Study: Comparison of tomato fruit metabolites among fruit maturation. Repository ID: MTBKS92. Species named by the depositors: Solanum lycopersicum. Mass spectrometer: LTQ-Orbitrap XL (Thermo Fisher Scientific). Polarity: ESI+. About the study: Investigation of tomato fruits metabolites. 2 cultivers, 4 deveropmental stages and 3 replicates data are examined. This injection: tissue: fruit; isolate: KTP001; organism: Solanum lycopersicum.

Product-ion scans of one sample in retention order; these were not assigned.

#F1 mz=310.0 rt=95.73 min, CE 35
| m/z | rel. int. |
|---|---|
| 201.9 | 4 |
| 203.8 | 11 |
| 208.9 | 3 |
| 211.1 | 2 |
| 243.9 | 17 |
| 245.2 | 4 |
| 245.9 | 33 |
| 247.0 | 5 |
| 267.9 | 42 |
| 281.9 | 93 |
| 292.1 | 2 |
| 309.9 | 100 |

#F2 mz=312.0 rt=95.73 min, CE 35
| m/z | rel. int. |
|---|---|
| 156.0 | 3 |
| 177.0 | 3 |
| 203.9 | 8 |
| 205.9 | 5 |
| 210.9 | 3 |
| 245.9 | 40 |
| 247.1 | 5 |
| 248.0 | 15 |
| 249.1 | 3 |
| 269.8 | 34 |
| 283.9 | 100 |
| 294.1 | 7 |
| 295.1 | 4 |
| 311.9 | 90 |

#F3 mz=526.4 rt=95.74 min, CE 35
| m/z | rel. int. |
|---|---|
| 327.1 | 100 |
| 509.0 | 58 |

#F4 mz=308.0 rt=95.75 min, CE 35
| m/z | rel. int. |
|---|---|
| 174.8 | 3 |
| 201.9 | 16 |
| 208.0 | 4 |
| 209.0 | 6 |
| 243.9 | 59 |
| 245.1 | 8 |
| 265.8 | 43 |
| 279.8 | 100 |
| 290.1 | 6 |
| 307.9 | 100 |

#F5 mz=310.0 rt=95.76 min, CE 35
| m/z | rel. int. |
|---|---|
| 201.9 | 5 |
| 203.9 | 9 |
| 208.0 | 4 |
| 209.0 | 4 |
| 244.0 | 18 |
| 245.3 | 3 |
| 245.9 | 35 |
| 246.9 | 5 |
| 267.8 | 46 |
| 281.9 | 95 |
| 292.1 | 4 |
| 309.9 | 100 |

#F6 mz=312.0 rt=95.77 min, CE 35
| m/z | rel. int. |
|---|---|
| 156.0 | 2 |
| 176.9 | 2 |
| 203.9 | 7 |
| 205.9 | 4 |
| 210.0 | 3 |
| 210.9 | 3 |
| 245.9 | 36 |
| 247.1 | 6 |
| 248.0 | 20 |
| 269.9 | 45 |
| 283.9 | 95 |
| 294.0 | 8 |
| 295.0 | 5 |
| 311.9 | 100 |

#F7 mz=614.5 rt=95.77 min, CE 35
| m/z | rel. int. |
|---|---|
| 309.1 | 2 |
| 327.2 | 3 |
| 371.1 | 2 |
| 415.1 | 100 |
| 448.2 | 4 |
| 449.2 | 8 |
| 597.0 | 24 |

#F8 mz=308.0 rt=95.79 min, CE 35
| m/z | rel. int. |
|---|---|
| 174.7 | 2 |
| 201.9 | 16 |
| 207.9 | 4 |
| 208.9 | 5 |
| 244.0 | 54 |
| 245.0 | 8 |
| 265.9 | 42 |
| 279.9 | 97 |
| 290.0 | 7 |
| 307.9 | 100 |

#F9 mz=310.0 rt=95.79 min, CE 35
| m/z | rel. int. |
|---|---|
| 201.9 | 4 |
| 203.9 | 11 |
| 207.9 | 3 |
| 209.0 | 3 |
| 243.9 | 21 |
| 245.9 | 38 |
| 247.0 | 4 |
| 267.8 | 43 |
| 281.9 | 96 |
| 292.1 | 2 |
| 309.9 | 100 |

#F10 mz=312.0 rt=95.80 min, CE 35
| m/z | rel. int. |
|---|---|
| 155.8 | 3 |
| 203.9 | 8 |
| 205.9 | 3 |
| 210.1 | 3 |
| 211.1 | 2 |
| 221.5 | 2 |
| 246.0 | 41 |
| 247.1 | 6 |
| 247.9 | 18 |
| 248.9 | 2 |
| 254.1 | 2 |
| 269.9 | 47 |
| 270.9 | 2 |
| 281.9 | 2 |
| 283.9 | 93 |
| 284.7 | 2 |
| 294.1 | 8 |
| 295.0 | 3 |
| 312.0 | 100 |

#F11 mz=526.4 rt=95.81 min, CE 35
| m/z | rel. int. |
|---|---|
| 327.1 | 100 |
| 509.0 | 54 |

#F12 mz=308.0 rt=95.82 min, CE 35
| m/z | rel. int. |
|---|---|
| 174.8 | 2 |
| 201.9 | 13 |
| 208.0 | 3 |
| 208.9 | 4 |
| 243.9 | 52 |
| 245.0 | 8 |
| 265.9 | 41 |
| 279.9 | 91 |
| 290.0 | 6 |
| 307.9 | 100 |
